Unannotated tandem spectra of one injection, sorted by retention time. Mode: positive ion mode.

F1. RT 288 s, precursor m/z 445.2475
     peak_mz    Rel. Int.
=========================
    123.1324           98
    181.1358           59
    195.0966           65
    211.1240           66
    221.0783          106
    237.2044           66
    253.2050           68
    255.2867           79
    261.2852          177
    279.1388           54
    307.2814           73
    311.1450           74
    313.1534          155
    324.3619           67
    329.1009           68
    333.0234          208
    339.1744           54
    357.1588           95
    364.2611           77
    371.2062          134
    373.2902           68
    381.2427          107
    382.2511           71
    384.3471          125
    385.1996          320
    387.2828           69
    389.0844          173
    399.3074           77
    400.2870           81
    401.3612           53
    409.4293          138
    426.4205          127
    427.3405         1000
    428.3513          286
    429.1533          318
    436.4889           83

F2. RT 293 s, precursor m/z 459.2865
     peak_mz    Rel. Int.
=========================
    101.0602          235
    102.0638           54
    111.0444         1000
    112.0478          362
    113.0496          110
    115.1041           47
    129.0552          905
    129.8640           55
    130.0584          363
    131.0598          211
    138.0819           42
    141.0920          157
    142.0954          127
    143.0969           48
    147.0656          214
    148.0701           84
    149.0709           87
    194.1249           63
    211.1336          451
    212.1374          457
    213.1391          325
    229.1441          300
    230.1491          199
    231.1502          321
    237.1960           50
    248.8939           50
    289.3468           48
    391.7358           49
    403.2043           77
    441.2793           92

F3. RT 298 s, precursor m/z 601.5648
     peak_mz    Rel. Int.
=========================
    227.1583           36
    240.2026           92
    301.2004         1000
    387.2407           36
    541.3459           42
    583.3919          172
    584.4116          213

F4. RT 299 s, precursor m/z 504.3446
     peak_mz    Rel. Int.
=========================
    441.3862           80
    458.3690          232
    459.3129         1000
    486.4035          222
    487.4364          300

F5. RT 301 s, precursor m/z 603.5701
     peak_mz    Rel. Int.
=========================
    133.1366           30
    227.2531           42
    235.1759           32
    251.9600          105
    299.7330           56
    303.3035           51
    343.0216           55
    345.9990           73
    347.3760           49
    353.1999           40
    355.2672           44
    365.7548           72
    369.2587           37
    418.3227           73
    420.6941           42
    421.4135           73
    474.2700           56
    502.5124           67
    511.2779           40
    516.7494          217
    523.2119           45
    524.9392         1000
    525.8311           64
    550.9778           56
    573.5560           32
    585.4413          146
    586.5226          180
    592.2686           50

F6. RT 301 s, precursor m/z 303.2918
     peak_mz    Rel. Int.
=========================
    240.2331          151
    241.2366          282
    242.2396         1000
    303.2924          231

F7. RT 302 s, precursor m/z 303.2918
     peak_mz    Rel. Int.
=========================
    240.2498          195
    241.2419          576
    242.2254         1000

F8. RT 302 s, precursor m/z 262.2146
     peak_mz    Rel. Int.
=========================
    110.1245          475
    123.1319          117
    125.0957          158
    126.1096           85
    136.0450          127
    146.0297           76
    155.1892          191
    176.0248          126
    192.1149          242
    202.1672          270
    205.0852           57
    206.0261          305
    220.2042          175
    226.2057          127
    229.2773           48
    233.2209          526
    234.1518           54
    244.1636         1000

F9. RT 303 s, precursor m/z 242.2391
     peak_mz    Rel. Int.
=========================
     97.0933           46
    109.8897           47
    183.1415          611
    184.0869         1000
    213.2542          220

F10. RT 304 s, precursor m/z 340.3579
     peak_mz    Rel. Int.
=========================
    170.0110           33
    278.1703          255
    279.1687         1000
    280.1633           56
    304.2626           72
    321.2468           31
    322.1911          451
    323.2662           50

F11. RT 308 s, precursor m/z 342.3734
     peak_mz    Rel. Int.
=========================
     98.1144           33
    105.1253           88
    114.0981           46
    118.0754           33
    140.0785          125
    161.1985           50
    163.1417           57
    175.0411           38
    182.1843           38
    183.7755           37
    186.2325          115
    190.1262           49
    191.0921           35
    201.1367           53
    208.1968           43
    208.9744           39
    236.2554           34
    246.2516           35
    249.0582           33
    252.2244           34
    254.1910           74
    261.0007          119
    264.2544           46
    270.1945           82
    281.2174          272
    282.3130          378
    283.2430          166
    286.2435           42
    296.1705          122
    297.2199          196
    298.2818           34
    300.2442           70
    306.1366          107
    308.1889           32
    324.2141         1000
    325.2473          607

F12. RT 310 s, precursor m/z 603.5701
     peak_mz    Rel. Int.
=========================
    137.0144          113
    157.2042           43
    193.2105          121
    208.1915           42
    227.1328           87
    267.2043           64
    297.1203          180
    302.2484          131
    323.2549          247
    353.2866           72
    371.1988          183
    375.3289          255
    400.8817          195
    411.2051           68
    421.2415          235
    451.4380          213
    455.2830          144
    473.5334          163
    480.2824           49
    483.3630           96
    491.2447           38
    492.2502          173
    506.5206          164
    525.1099          290
    542.5900          108
    543.4734          246
    550.8316          646
    560.1437          105
    566.3317          160
    567.4832          202
    573.5952           40
    585.4519          534
    586.5411         1000
    588.2385          449

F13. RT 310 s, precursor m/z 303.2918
     peak_mz    Rel. Int.
=========================
    240.2336          143
    241.2369          293
    242.2399         1000
    303.2928          224

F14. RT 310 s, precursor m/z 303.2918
     peak_mz    Rel. Int.
=========================
    240.2278          155
    241.2566          381
    242.2419         1000

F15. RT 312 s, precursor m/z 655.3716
     peak_mz    Rel. Int.
=========================
    142.9390          226
    164.9217           53
    313.1218           92
    325.1400          101
    339.1595         1000
    353.1754           50
    369.1851          111
    392.9016           30
    543.1932          235
    599.2565          255

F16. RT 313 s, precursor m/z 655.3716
     peak_mz    Rel. Int.
=========================
    325.2495           47
    339.1374          718
    353.1675           66
    369.2403           59
    423.4373           33
    445.1736           78
    458.9733          584
    471.4267           63
    472.1434           65
    473.1022           76
    517.3973           33
    543.2964           77
    575.4661           32
    591.6409           38
    594.6906           31
    595.5426           74
    597.2638           66
    599.1981         1000
    609.3387           32
    636.5083           38
    637.4128          224
    638.5115           67

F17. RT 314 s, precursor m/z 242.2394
     peak_mz    Rel. Int.
=========================
    102.0985           39
    116.1297           48
    138.1139           89
    142.0888          221
    154.1012           34
    169.1119           87
    172.2098           41
    177.0722           40
    180.1402           57
    182.0813           45
    185.8951           37
    193.1071           51
    194.2481           74
    196.1838           37
    197.1922          141
    206.1364           91
    213.0573          242
    224.1132         1000
    225.2098           60
    236.0868           37
    237.1885           65

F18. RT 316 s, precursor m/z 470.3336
     peak_mz    Rel. Int.
=========================
    103.0077           96
    201.1015          155
    235.0255          108
    245.1067          111
    279.0459           42
    341.1445          316
    451.5316           32
    453.1850         1000

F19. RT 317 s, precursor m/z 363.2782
     peak_mz    Rel. Int.
=========================
    266.2489          696
    302.2258         1000
    363.2791          239

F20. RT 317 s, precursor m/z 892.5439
     peak_mz    Rel. Int.
=========================
    225.1898           53
    373.2265           82
    417.1638           33
    771.3978          100
    874.6989          280
    875.5491         1000

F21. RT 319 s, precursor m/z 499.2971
     peak_mz    Rel. Int.
=========================
    123.1492           12
    181.0882           18
    193.1808           17
    197.0972           14
    199.1161           21
    235.1620           13
    251.2267           26
    253.1911           32
    255.0117           13
    293.2418           15
    295.1561           15
    297.1561           11
    309.1938           17
    311.2426           25
    332.2943           11
    341.3621           12
    351.3285           14
    353.2524           14
    357.3436           11
    367.1783           20
    369.2561           39
    382.2501           12
    399.6960           18
    411.2878           16
    425.3379           20
    435.1878           11
    436.3908           18
    439.3006           43
    443.2867           55
    454.4048           25
    455.2486           13
    456.9489           12
    481.3569          143
    482.4290          143
    490.1937           14
    499.3040         1000

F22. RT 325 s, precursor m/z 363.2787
     peak_mz    Rel. Int.
=========================
    266.2490         1000
    302.2259          804
    327.3022           62
    363.2791          237

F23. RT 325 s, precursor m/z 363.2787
     peak_mz    Rel. Int.
=========================
    133.1131           46
    177.1142           37
    195.1194          199
    257.2326           54
    266.2667          996
    301.7498          448
    327.2928         1000
    345.3995           41

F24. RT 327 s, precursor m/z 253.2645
     peak_mz    Rel. Int.
=========================
    109.0734           45
    111.1314           33
    115.1390           48
    153.1771           41
    165.0784           52
    178.2046           50
    179.1993           54
    183.1527           63
    189.1312           35
    192.0477           48
    193.1807          165
    197.2070          115
    207.2034          170
    221.1172           38
    225.2609           51
    235.1133         1000
    236.2436           72

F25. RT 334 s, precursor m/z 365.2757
     peak_mz    Rel. Int.
=========================
    266.2170          262
    304.2084         1000
    327.2645          411
    329.3213           40
    347.2547           38

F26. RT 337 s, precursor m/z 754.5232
     peak_mz    Rel. Int.
=========================
     90.0634          176
     91.0647           53
    117.0922           32
    121.0654          163
    122.0687           56
    131.0709          102
    133.0865         1000
    134.0899          279
    135.0909          107
    147.0811          113
    148.0852           53
    149.0974           39
    165.0917          178
    166.0950           69
    175.0967           61
    177.1129          225
    178.1165          117
    179.1190           43
    191.1078           54
    193.1245           33
    209.1194           48
    210.1222           41
    211.1339           34
    212.1386           34
    221.1401           35
    233.1908          351
    234.1944          265
    235.1976           89
    259.2083           45
    260.2106           33
    277.2175          459
    278.2212          408
    279.2236          186
    321.2442           32
    322.2470           42
    754.5179           50

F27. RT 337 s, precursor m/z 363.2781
     peak_mz    Rel. Int.
=========================
    266.2493         1000
    302.2262          483
    327.3024           92
    363.2795          170

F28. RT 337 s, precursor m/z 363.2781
     peak_mz    Rel. Int.
=========================
    266.2255          242
    302.1905         1000
    327.2733          435

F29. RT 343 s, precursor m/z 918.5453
     peak_mz    Rel. Int.
=========================
    101.0601          203
    111.0445          774
    129.0552          746
    141.0917          153
    147.0658          135
    147.1174           45
    155.0709          550
    173.0816         1000
    175.1124           52
    193.1232          114
    211.1339          766
    217.1080          304
    221.0815           62
    229.1444          448
    255.1602          630
    273.1710           91
    311.2227           48
    321.1716           53
    329.2339           59
    339.1814          112
    345.1559          134
    357.1924           46
    383.2080           82
    401.2187          822
    421.2613           39
    427.2345           46
    439.2708          102
    445.2453          367
    457.2818           60
    483.2973          140
    573.2925           89
    611.3458           35
    629.3555          158
    673.3822          102
    801.4297           46
    901.5190          147

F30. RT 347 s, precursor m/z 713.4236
     peak_mz    Rel. Int.
=========================
    216.0934          512
    298.1713         1000
    416.2562           82
    459.3737           40
    498.6794           82
    499.3282          949
    538.4644           30
    581.4036          227
    695.4280          149

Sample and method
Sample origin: Homo sapiens
MS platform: LTQ Orbitrap Velos
Study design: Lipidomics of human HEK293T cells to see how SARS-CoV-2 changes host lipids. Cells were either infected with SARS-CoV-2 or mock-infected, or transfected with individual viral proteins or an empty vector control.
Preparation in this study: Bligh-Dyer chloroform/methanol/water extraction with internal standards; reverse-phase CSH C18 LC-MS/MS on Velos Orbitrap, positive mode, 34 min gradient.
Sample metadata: treatment: mock infection; time: 24 h; material: cells; strain: HEK293T-ACE2
Study: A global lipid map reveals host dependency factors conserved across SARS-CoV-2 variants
